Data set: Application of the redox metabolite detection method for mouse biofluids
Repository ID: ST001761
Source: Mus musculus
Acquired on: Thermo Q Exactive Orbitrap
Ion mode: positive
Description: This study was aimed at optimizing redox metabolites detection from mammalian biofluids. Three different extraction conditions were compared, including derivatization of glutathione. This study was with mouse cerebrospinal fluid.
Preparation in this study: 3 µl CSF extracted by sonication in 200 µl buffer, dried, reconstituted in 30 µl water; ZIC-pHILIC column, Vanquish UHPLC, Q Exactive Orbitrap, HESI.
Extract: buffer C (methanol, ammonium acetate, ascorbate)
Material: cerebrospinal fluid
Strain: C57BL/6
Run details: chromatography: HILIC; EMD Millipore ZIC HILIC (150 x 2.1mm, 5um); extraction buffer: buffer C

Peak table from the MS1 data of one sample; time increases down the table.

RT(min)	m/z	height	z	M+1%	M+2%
17.81	166.086	1.6e4	-	-	-
17.81	166.064	1.6e4	-	-	-
17.83	143.154	4.2e4	-	-	-
17.83	142.134	2.3e4	-	-	-
17.86	251.978	2.9e4	-	-	-
17.86	91.054	2.1e4	-	-	-
17.86	413.883	2.0e4	-	-	-
17.86	121.086	1.6e4	-	-	-
17.86	311.269	1.6e4	-	-	-
17.88	220.133	3.0e4	-	-	-
17.88	160.120	2.5e4	-	-	-
17.88	196.133	2.1e4	-	-	-
17.88	126.128	2.0e4	-	-	-
17.88	181.170	1.8e4	-	-	-
17.88	453.902	1.7e4	-	-	-
17.88	224.083	1.5e4	-	-	-
17.91	139.018	7.3e4	-	-	-
17.91	194.154	3.1e4	-	-	-
17.91	179.990	2.8e4	-	-	-
17.91	154.123	1.9e4	-	-	-
17.91	187.180	1.9e4	-	-	-
17.91	213.185	1.8e4	-	-	-
17.91	232.043	1.7e4	-	-	-
17.93	277.179	2.3e4	-	-	-
17.93	103.131	1.8e4	-	-	-
17.96	280.162	2.8e4	-	-	-
17.96	159.065	2.3e4	-	-	-
17.96	415.211	2.1e4	-	-	-
17.96	308.279	2.0e4	-	-	-
17.96	394.352	2.0e4	-	-	-
17.96	234.134	1.9e4	-	-	-
17.96	134.117	1.7e4	-	-	-
17.98	233.967	8.8e4	-	-	-
17.98	167.147	3.3e4	-	-	-
17.98	193.122	2.6e4	-	-	-
17.98	418.893	2.6e4	-	-	-
17.98	278.269	2.0e4	-	-	-
17.98	200.128	1.7e4	-	-	-
18.01	274.994	8.2e4	-	-	-
18.01	129.066	2.6e4	-	-	-
18.01	155.154	2.2e4	-	-	-
18.01	177.112	2.0e4	-	-	-
18.01	159.157	1.5e4	-	-	-
18.03	351.937	8.8e4	-	-	-
18.03	465.376	1.8e4	-	-	-
18.03	293.174	1.6e4	-	-	-
18.06	285.200	2.6e4	-	-	-
18.06	141.102	2.4e4	-	-	-
18.06	412.850	2.0e4	-	-	-
18.06	480.233	2.0e4	-	-	-
18.06	327.078	1.8e4	-	-	-
18.06	424.362	1.8e4	-	-	-
18.06	292.908	1.7e4	-	-	-
18.06	415.916	1.6e4	-	-	-
18.06	116.002	1.6e4	-	-	-
18.08	188.129	2.7e4	-	-	-
18.08	141.066	2.3e4	-	-	-
18.08	121.101	2.2e4	-	-	-
18.08	570.456	1.7e4	-	-	-
18.11	274.944	9.6e4	-	-	-
18.11	250.994	2.8e4	-	-	-
18.11	314.146	2.4e4	-	-	-
18.11	234.149	2.3e4	-	-	-
18.11	88.112	2.3e4	-	-	-
18.13	297.960	9.5e4	-	-	-
18.13	212.164	3.2e4	-	-	-
18.13	123.092	1.8e4	-	-	-
18.13	182.024	1.7e4	-	-	-
18.16	273.960	9.4e4	-	-	-
18.16	89.107	3.1e4	-	-	-
18.16	526.431	2.9e4	-	-	-
18.16	173.117	2.5e4	-	-	-
18.16	664.461	2.3e4	-	-	-
18.16	116.071	2.2e4	-	-	-
18.16	144.102	2.0e4	-	-	-
18.16	80.049	1.6e4	-	-	-
18.18	146.165	5.5e4	-	-	-
18.18	98.984	3.5e4	-	-	-
18.18	230.175	2.5e4	-	-	-
18.18	215.973	2.4e4	-	-	-
18.18	153.066	2.1e4	-	-	-
18.18	180.003	1.9e4	-	-	-
18.18	152.071	1.9e4	-	-	-
18.18	180.087	1.8e4	-	-	-
18.18	439.220	1.8e4	-	-	-
18.18	205.143	1.4e4	-	-	-
18.21	237.169	2.6e4	-	-	-
18.21	460.269	1.9e4	-	-	-
18.21	539.163	1.8e4	-	-	-
18.21	187.144	1.6e4	-	-	-
18.21	118.094	1.6e4	-	-	-
18.23	200.201	1.9e4	-	-	-
18.26	155.990	2.9e4	-	-	-
18.26	126.091	2.5e4	-	-	-
18.26	104.107	1.7e4	-	-	-
18.28	254.175	2.6e4	-	-	-
18.28	195.983	2.4e4	-	-	-
18.28	127.123	2.3e4	-	-	-
18.28	96.044	2.2e4	-	-	-
18.28	449.366	1.7e4	-	-	-
